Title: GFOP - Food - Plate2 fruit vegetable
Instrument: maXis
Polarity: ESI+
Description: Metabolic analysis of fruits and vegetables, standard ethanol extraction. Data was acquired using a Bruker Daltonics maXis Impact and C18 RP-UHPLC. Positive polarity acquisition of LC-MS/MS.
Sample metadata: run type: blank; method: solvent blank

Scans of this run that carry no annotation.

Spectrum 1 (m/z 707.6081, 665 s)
**Large (above 20% of base peak)** 707.6063
**Small (below 20%)** 365.1367; 366.1399; 705.5930; 247.2065; 337.1029

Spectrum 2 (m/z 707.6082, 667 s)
**Large (above 20% of base peak)** 707.6071
**Small (below 20%)** 365.1362; 705.5917; 337.1105; 366.1405; 705.4753

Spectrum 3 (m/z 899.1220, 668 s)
**Large (above 20% of base peak)** 899.1156; 417.2465; 649.4140; 175.1332; 200.1210; 591.3674; 475.2896; 117.0906; 707.4579; 765.4979; 99.0798; 533.3275; 823.5436; 203.1271

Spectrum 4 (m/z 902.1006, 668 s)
**Large (above 20% of base peak)** 902.1011
**Small (below 20%)** 533.3318; 707.4565; 591.3736; 649.4144; 765.4941; 157.1214; 417.2451; 823.5391; 475.2855; 899.6223; 881.5731; 650.4174; 899.1183

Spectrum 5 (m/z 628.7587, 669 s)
**Large (above 20% of base peak)** 628.7606
**Small (below 20%)** 513.2576; 447.2924; 563.3966; 621.4212; 186.1251; 313.2017; 569.3210; 496.3234; 351.7261; 505.3370; 457.1989; 389.2625

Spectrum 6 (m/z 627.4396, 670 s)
**Large (above 20% of base peak)** 624.0392; 447.2948; 563.3792; 621.4234; 389.2477; 505.3399; 438.2859; 409.2688; 624.3657; 117.0891
**Small (below 20%)** 625.0339; 467.3078; 342.2249; 233.1731

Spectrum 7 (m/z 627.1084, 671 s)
**Large (above 20% of base peak)** 624.0347; 447.2957; 438.2882; 389.2528; 621.4200; 625.0374; 563.3755; 117.0925
**Small (below 20%)** 313.1978; 505.3368; 380.2451; 467.3056; 624.3830; 496.3272

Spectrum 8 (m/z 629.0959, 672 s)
**Large (above 20% of base peak)** 629.0939
**Small (below 20%)** 447.2929; 505.3375; 621.4114; 389.2470; 313.1972; 409.2686; 351.2256; 563.3762; 380.2507; 438.2887; 409.7639; 342.2174; 496.8316

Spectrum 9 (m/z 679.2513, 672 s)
**Large (above 20% of base peak)** 365.1370; 337.1046; 366.1375
**Small (below 20%)** 677.4302; 677.4028; 338.1095

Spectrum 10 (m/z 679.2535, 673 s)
**Large (above 20% of base peak)** 365.1370; 337.1052
**Small (below 20%)** 366.1425; 338.1082; 677.4166; 365.0618; 495.2868

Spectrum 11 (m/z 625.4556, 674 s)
**Large (above 20% of base peak)** 622.0292; 623.0314
**Small (below 20%)** 540.0052; 558.0190; 477.9903; 541.0095; 623.3743; 475.9930

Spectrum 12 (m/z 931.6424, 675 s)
**Large (above 20% of base peak)** 931.6451
**Small (below 20%)** 447.2945; 795.5473; 621.4222; 563.3728; 117.0901; 737.4999; 175.1330; 505.3353; 679.4560; 929.1663; 622.4222; 215.1434; 929.6780

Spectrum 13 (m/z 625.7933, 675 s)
**Large (above 20% of base peak)** 623.0338; 622.0278
**Small (below 20%)** 624.0388; 540.0040; 623.3806; 505.3362; 447.2979; 541.0098; 621.4165; 467.3083; 409.2670; 389.2519; 558.0177; 563.3738

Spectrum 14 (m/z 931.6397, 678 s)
**Large (above 20% of base peak)** 931.6344
**Small (below 20%)** 881.5865; 591.3744; 707.4507; 117.0921; 649.4111; 533.3337; 765.4965; 737.5083; 505.3378; 679.4631; 475.2894; 795.5522; 99.0808

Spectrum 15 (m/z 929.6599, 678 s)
**Large (above 20% of base peak)** 175.1329; 117.0905; 649.4109; 533.3284; 157.1224; 591.3740; 707.4627; 679.4606; 417.2444; 928.1384; 765.5160; 99.0802; 186.1245; 233.1732

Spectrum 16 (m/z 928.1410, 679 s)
**Large (above 20% of base peak)** 200.1221; 475.2916; 928.1409; 823.5412; 157.1217; 117.0912; 765.5051; 591.3700; 707.4564; 203.1277; 649.4164; 175.1335; 533.3316; 881.5826

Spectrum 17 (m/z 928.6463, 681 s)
**Large (above 20% of base peak)** 417.2466; 533.3287; 928.6431; 707.4474; 649.4116; 87.0442; 765.4981; 99.0801; 475.2865; 157.1205; 591.3743; 117.0907; 175.1330; 200.1193

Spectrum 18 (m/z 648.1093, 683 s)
**Large (above 20% of base peak)** 337.1043; 648.1076
**Small (below 20%)** 338.1070; 505.3419; 389.2551; 496.8215; 309.2785; 554.8807; 175.1310

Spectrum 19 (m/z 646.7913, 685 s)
**Large (above 20% of base peak)** 337.1052
**Small (below 20%)** 389.2492; 505.3326; 438.2925; 447.3001; 621.4156; 496.3305; 409.2632; 233.1759; 313.2032; 554.3766; 563.3770; 117.0926; 380.7510

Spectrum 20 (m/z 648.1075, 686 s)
**Large (above 20% of base peak)** 648.1075; 337.1048
**Small (below 20%)** 338.1089; 447.2979; 438.2878; 621.4172; 505.3341; 389.2564; 496.3306; 467.3119; 563.3850; 175.1345; 496.8316; 467.8141

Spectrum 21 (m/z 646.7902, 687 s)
**Large (above 20% of base peak)** 337.1061; 621.4203; 505.3374; 438.2854
**Small (below 20%)** 409.2628; 447.2953; 389.2517; 467.3102; 186.1237; 117.0927; 563.3766; 313.1988; 496.8316; 496.3326

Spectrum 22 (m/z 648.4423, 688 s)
**Large (above 20% of base peak)** 648.4420; 337.1053
**Small (below 20%)** 338.1086; 409.2666; 389.2540; 380.2481; 313.2030; 447.2930; 438.2936; 621.4198; 467.3089; 505.3425; 429.2875; 175.1327

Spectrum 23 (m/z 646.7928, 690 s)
**Large (above 20% of base peak)** 337.1068; 438.2867; 447.2929; 389.2527; 505.3355; 621.4230; 409.2701; 467.3068
**Small (below 20%)** 563.3774; 380.2465; 496.3287; 175.1320; 496.8323; 423.2589

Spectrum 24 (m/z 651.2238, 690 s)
**Large (above 20% of base peak)** 648.1074; 648.4417; 337.1057; 648.7755; 649.1104
**Small (below 20%)** 338.1090; 649.4459; 647.7563; 339.1091; 337.0366

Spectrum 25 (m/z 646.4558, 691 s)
**Large (above 20% of base peak)** 337.1061; 409.2672; 505.3349; 563.3745; 389.2501; 496.8326; 447.2923; 467.3132; 621.4167
**Small (below 20%)** 351.2278; 117.0904; 438.2882; 380.2442; 313.2008

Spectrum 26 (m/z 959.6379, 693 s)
**Large (above 20% of base peak)** 959.6411
**Small (below 20%)** 649.4124; 475.2883; 157.1210; 591.3708; 87.0437; 795.5480; 707.4453; 957.6573; 99.0804; 200.1207; 737.4894; 117.0911; 175.1355

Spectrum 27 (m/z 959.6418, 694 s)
**Large (above 20% of base peak)** 959.6377
**Small (below 20%)** 707.4556; 99.0819; 649.4125; 533.3287; 475.2875; 957.6573; 957.1695; 186.1250; 765.4995; 157.1216; 175.1333; 591.3840; 117.0915

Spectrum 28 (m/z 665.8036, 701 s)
**Large (above 20% of base peak)** 311.2948; 312.2986
**Small (below 20%)** 438.2886; 339.2310; 563.3848; 117.0894; 233.1745; 447.2907; 505.3257; 467.3059; 496.3334; 649.4235; 331.2067; 417.2488

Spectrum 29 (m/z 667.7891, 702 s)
**Large (above 20% of base peak)** 667.7878; 311.2947
**Small (below 20%)** 312.2970; 447.2974; 438.2875; 665.5351; 380.2468; 389.2555; 339.2252; 505.3389; 438.7823; 117.0928; 409.7704; 409.2681

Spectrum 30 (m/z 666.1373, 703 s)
**Large (above 20% of base peak)** 311.2939; 312.3000
**Small (below 20%)** 563.3839; 621.4156; 447.2947; 505.3359; 417.2467; 409.2692; 438.2869; 467.3092; 339.2268; 380.2464; 564.3823; 186.1261

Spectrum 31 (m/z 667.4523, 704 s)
**Large (above 20% of base peak)** 667.4525; 311.2948
**Small (below 20%)** 312.2986; 339.2293; 621.4148; 447.2964; 665.5343; 409.2659; 505.3303; 389.2463; 563.3809; 175.1337; 438.7840; 467.3089

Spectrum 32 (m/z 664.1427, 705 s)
**Large (above 20% of base peak)** 311.2949; 505.3363
**Small (below 20%)** 409.2666; 467.3102; 312.2988; 438.2884; 389.2517; 175.1332; 447.2947; 621.4169; 563.3782; 186.1262; 525.8538; 117.0896

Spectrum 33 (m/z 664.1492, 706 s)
**Large (above 20% of base peak)** 311.2968
**Small (below 20%)** 505.3363; 312.2971; 447.2959; 389.2500; 117.0914; 438.2833; 563.3796; 621.4150; 380.2458; 496.3321; 467.8128; 467.3112; 175.1339

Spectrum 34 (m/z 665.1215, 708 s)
**Large (above 20% of base peak)** 311.2950; 312.2972; 389.2520
**Small (below 20%)** 563.3800; 505.3344; 467.3098; 438.2885; 621.4201; 447.2965; 380.2486; 409.2676; 175.1334; 186.1240; 583.3887

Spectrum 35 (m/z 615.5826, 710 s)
**Large (above 20% of base peak)** 615.5817
**Small (below 20%)** 613.4253; 612.4003; 612.5228

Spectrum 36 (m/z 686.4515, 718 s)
**Large (above 20% of base peak)** 686.4502
**Small (below 20%)** 559.5179; 533.3305; 670.7812; 481.3131; 475.2884; 452.2859; 87.0439; 157.1223; 394.2433; 679.4623; 423.2717; 591.3615; 649.4080

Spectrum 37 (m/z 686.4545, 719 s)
**Large (above 20% of base peak)** 686.4518
**Small (below 20%)** 389.2512; 417.2458; 510.3244; 559.5140; 475.2855; 423.2645; 447.2953; 438.2870; 496.8366; 679.4709; 505.3302; 438.7906; 87.0442

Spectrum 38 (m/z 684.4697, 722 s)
**Large (above 20% of base peak)** 117.0915; 505.3301; 438.2877; 621.4163; 409.2634; 447.2933; 679.4612; 380.2500; 496.3373; 533.3323; 496.8341; 351.2249; 475.2907; 467.3087

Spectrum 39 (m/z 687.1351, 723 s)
**Large (above 20% of base peak)** 687.1342
**Small (below 20%)** 685.4363; 438.2893; 409.2609; 467.8120; 505.3360; 563.3790; 117.0904; 467.3073; 389.2515; 380.2501; 447.2970; 621.4197; 679.4583

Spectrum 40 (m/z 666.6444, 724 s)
**Large (above 20% of base peak)** 311.2945; 312.2980; 666.6407
**Small (below 20%)** 339.2263; 507.4122; 313.2914

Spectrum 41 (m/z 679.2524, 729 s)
**Large (above 20% of base peak)** 365.1352; 337.1053; 366.1410
**Small (below 20%)** 677.4135; 338.1043; 551.3278; 371.2451; 552.3421; 175.1327; 663.4590; 226.9527; 467.3128

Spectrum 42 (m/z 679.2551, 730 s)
**Large (above 20% of base peak)** 365.1386; 337.1053; 366.1417
**Small (below 20%)** 677.4113; 338.1091; 175.1355; 551.3306; 337.0476; 447.2971; 367.1352

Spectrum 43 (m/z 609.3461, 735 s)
**Large (above 20% of base peak)** 609.3437
**Small (below 20%)** 607.5182; 158.9641; 606.3908

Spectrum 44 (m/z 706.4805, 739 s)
**Large (above 20% of base peak)** 706.4817; 365.1360
**Small (below 20%)** 366.1438; 99.0811; 690.4617; 175.1322; 583.3937; 679.4633; 409.2677; 563.3787; 496.3301; 466.2971; 417.2454; 423.2716

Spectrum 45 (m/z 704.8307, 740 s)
**Large (above 20% of base peak)** 365.1393; 380.2493; 496.8386; 475.2895; 409.2664; 563.3768
**Small (below 20%)** 423.2547; 496.3342; 621.4214; 409.7712; 417.2502; 467.3062; 366.1462; 525.8567

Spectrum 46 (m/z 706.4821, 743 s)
**Large (above 20% of base peak)** 706.4859; 365.1372
**Small (below 20%)** 621.4141; 467.3099; 505.3376; 389.2479; 438.2892; 679.4507; 380.2402; 366.1423; 409.2651; 337.1129; 351.2264; 563.3831

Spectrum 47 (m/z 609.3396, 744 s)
**Large (above 20% of base peak)** 609.3413
**Small (below 20%)** 609.1859; 608.5315; 609.7405

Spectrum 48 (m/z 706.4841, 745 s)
**Large (above 20% of base peak)** 706.4827
**Small (below 20%)** 365.1368; 525.3553; 496.3342; 438.2911; 447.2947; 467.3042; 366.1415; 679.4657; 409.2680; 505.3440; 380.2451; 117.0914; 409.7671

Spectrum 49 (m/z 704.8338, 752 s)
**Large (above 20% of base peak)** 365.1370; 409.2711; 679.4608; 496.3309
**Small (below 20%)** 525.3560; 117.0931; 175.1362; 680.4559; 583.4002; 447.2933; 467.8174; 438.2837; 467.3048; 496.8397

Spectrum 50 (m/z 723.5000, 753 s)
**Large (above 20% of base peak)** 685.4383; 533.3287; 481.3054; 707.4650; 417.2440; 475.2860; 709.4924; 686.4326; 423.2620; 157.1240; 721.4774; 423.7642; 481.8091; 721.5220

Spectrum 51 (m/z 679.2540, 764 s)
**Large (above 20% of base peak)** 365.1368; 337.1062; 366.1402
**Small (below 20%)** 338.1067; 677.4172; 367.1461

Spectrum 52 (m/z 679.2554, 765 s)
**Large (above 20% of base peak)** 365.1359; 337.1051
**Small (below 20%)** 677.4116; 366.1385; 338.1068; 367.1381

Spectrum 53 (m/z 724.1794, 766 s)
**Large (above 20% of base peak)** 438.7900; 525.8563; 505.3320; 447.2998; 496.3350; 685.4338; 438.2924; 409.2679; 186.1253; 496.8518; 389.2484; 467.3024; 429.2798

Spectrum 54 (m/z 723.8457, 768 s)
**Large (above 20% of base peak)** 505.3347; 438.2847; 679.4686; 175.1303; 685.4438; 496.3378; 389.2474; 447.2955; 525.3527; 186.1211; 313.2001; 409.2697; 496.8340; 721.4987

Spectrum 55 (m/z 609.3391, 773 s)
**Large (above 20% of base peak)** 609.3412

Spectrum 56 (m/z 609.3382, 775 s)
**Large (above 20% of base peak)** 609.3406
**Small (below 20%)** 337.1013; 607.5309

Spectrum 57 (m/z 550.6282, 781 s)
**Large (above 20% of base peak)** 550.6292
**Small (below 20%)** 298.3456

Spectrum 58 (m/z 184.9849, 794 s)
**Large (above 20% of base peak)** 116.9715; 113.9633; 97.9687; 131.9736; 118.9663; 117.9785
**Small (below 20%)** 118.9429; 126.9665; 136.9534; 115.9787; 56.9449; 57.9380; 119.9744; 128.9631

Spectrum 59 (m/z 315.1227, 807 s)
**Large (above 20% of base peak)** 149.0584; 105.0336
**Small (below 20%)** 150.0632; 174.8989; 210.9191; 192.9103; 248.8952; 266.9113; 220.9009; 236.8782; 220.8852; 204.8869; 254.8899; 106.0387
